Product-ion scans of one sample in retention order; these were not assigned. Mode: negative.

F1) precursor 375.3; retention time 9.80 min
# strong, >15%
281.2

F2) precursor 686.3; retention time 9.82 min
# strong, >15%
641.6; 476.3; 315.2; 313.3; 312.3; 273.2; 126.9

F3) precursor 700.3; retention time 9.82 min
# strong, >15%
641.6; 496.3; 476.3; 369.3; 312.3
# weak, <15%
642.6; 561.1; 540.3; 517.3; 516.3; 510.4; 477.3; 456.3; 436.3; 426.3; 370.3; 313.3; 305.2; 305.0; 217.0; 126.9

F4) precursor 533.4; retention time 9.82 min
# strong, >15%
474.4; 473.4
# weak, <15%
533.4; 475.4; 388.3; 126.9

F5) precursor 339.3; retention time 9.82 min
# strong, >15%
339.3
# weak, <15%
295.3

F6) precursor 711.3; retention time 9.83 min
# strong, >15%
711.3; 443.2; 281.2; 126.9

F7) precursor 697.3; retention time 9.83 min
# strong, >15%
697.3; 695.3; 473.3; 429.2; 343.0; 312.3; 126.9

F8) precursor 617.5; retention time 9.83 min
# strong, >15%
617.5; 603.5; 602.5; 601.5; 532.4; 531.4; 364.2; 363.2; 126.9

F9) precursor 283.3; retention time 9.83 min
# strong, >15%
283.3; 282.3

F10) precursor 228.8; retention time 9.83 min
# strong, >15%
113.0

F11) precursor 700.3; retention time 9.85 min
# strong, >15%
641.6; 476.3; 369.3; 313.3; 312.3
# weak, <15%
642.6; 561.3; 541.3; 540.3; 517.3; 516.3; 497.3; 496.3; 477.3; 456.3; 436.3; 405.0; 361.8; 311.5; 265.0; 126.9

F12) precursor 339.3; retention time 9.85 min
# strong, >15%
339.3
# weak, <15%
281.3

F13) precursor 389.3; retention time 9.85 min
# strong, >15%
329.3

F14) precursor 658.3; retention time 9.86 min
# strong, >15%
612.3

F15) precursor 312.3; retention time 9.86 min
# strong, >15%
172.8

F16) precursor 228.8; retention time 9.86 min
# strong, >15%
113.0

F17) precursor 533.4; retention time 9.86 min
# strong, >15%
474.4; 473.4
# weak, <15%
533.4; 475.4; 219.1; 126.9

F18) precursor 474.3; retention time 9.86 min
# strong, >15%
474.4; 474.3; 457.4; 138.1

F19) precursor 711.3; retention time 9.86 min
# strong, >15%
711.3; 126.9

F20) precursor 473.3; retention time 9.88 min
# strong, >15%
473.4; 473.3; 457.4
# weak, <15%
219.1

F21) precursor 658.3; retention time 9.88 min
# strong, >15%
312.3; 284.3; 205.0

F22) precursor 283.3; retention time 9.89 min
# strong, >15%
283.3
# weak, <15%
170.3

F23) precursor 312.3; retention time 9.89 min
# strong, >15%
312.3; 126.9

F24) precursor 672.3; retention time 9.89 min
# strong, >15%
448.2; 340.3; 339.3; 285.3; 284.3; 126.9
# weak, <15%
534.4; 533.4; 488.3; 473.3; 469.3; 468.3; 340.3; 153.4

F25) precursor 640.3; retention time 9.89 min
# strong, >15%
283.3; 161.1; 126.9
# weak, <15%
313.3

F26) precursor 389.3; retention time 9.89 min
# strong, >15%
329.3

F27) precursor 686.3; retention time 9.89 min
# strong, >15%
641.6; 516.3; 496.3; 476.3; 456.3; 353.3; 313.3; 312.3
# weak, <15%
642.6; 477.3; 426.3; 305.0; 126.9

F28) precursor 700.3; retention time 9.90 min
# strong, >15%
641.6; 496.3; 313.3; 312.3
# weak, <15%
642.6; 560.3; 541.3; 540.3; 517.3; 516.3; 498.3; 497.3; 477.3; 476.3; 458.3; 456.3; 436.3; 426.3; 405.0; 305.0; 285.0; 265.0; 242.0; 126.9

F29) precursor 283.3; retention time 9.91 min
# strong, >15%
283.3
# weak, <15%
283.3; 283.2

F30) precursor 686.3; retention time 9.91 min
# strong, >15%
641.6; 516.3; 476.3; 456.3; 313.3; 312.3; 126.9
# weak, <15%
642.6; 497.3; 496.3; 477.3; 391.0; 283.3; 225.0

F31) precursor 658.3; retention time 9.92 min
# strong, >15%
312.3; 284.3

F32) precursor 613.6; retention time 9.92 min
# strong, >15%
284.3; 283.3
# weak, <15%
533.4; 281.2

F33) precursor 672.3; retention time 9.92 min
# strong, >15%
488.3; 473.3; 468.2; 448.2; 339.3; 285.3; 284.3
# weak, <15%
534.4; 341.3; 126.9

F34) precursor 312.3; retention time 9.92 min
# strong, >15%
126.9

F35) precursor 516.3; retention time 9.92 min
# strong, >15%
258.0; 159.0

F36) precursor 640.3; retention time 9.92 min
# strong, >15%
283.3
# weak, <15%
494.3; 312.3; 312.3; 311.3; 284.3; 161.1; 126.9

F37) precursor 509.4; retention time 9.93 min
# strong, >15%
126.9

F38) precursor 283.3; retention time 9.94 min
# strong, >15%
283.3

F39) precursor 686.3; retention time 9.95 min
# strong, >15%
641.6; 496.3; 476.3; 313.3; 312.3
# weak, <15%
540.3; 516.3; 456.3; 391.0; 312.1; 305.0; 255.2; 252.8

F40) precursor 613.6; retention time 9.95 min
# strong, >15%
284.3; 283.3

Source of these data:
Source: Asparagopsis taxiformis
Instrument: Bruker timsTOF
Preparation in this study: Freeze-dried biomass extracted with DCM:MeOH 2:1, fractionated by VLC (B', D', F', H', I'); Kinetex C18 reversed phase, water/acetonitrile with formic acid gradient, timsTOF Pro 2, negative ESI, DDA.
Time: Spring
Sampling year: 2023
Material: gametophyte thalli
This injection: fractiontype: F'; sample source: sample
Title: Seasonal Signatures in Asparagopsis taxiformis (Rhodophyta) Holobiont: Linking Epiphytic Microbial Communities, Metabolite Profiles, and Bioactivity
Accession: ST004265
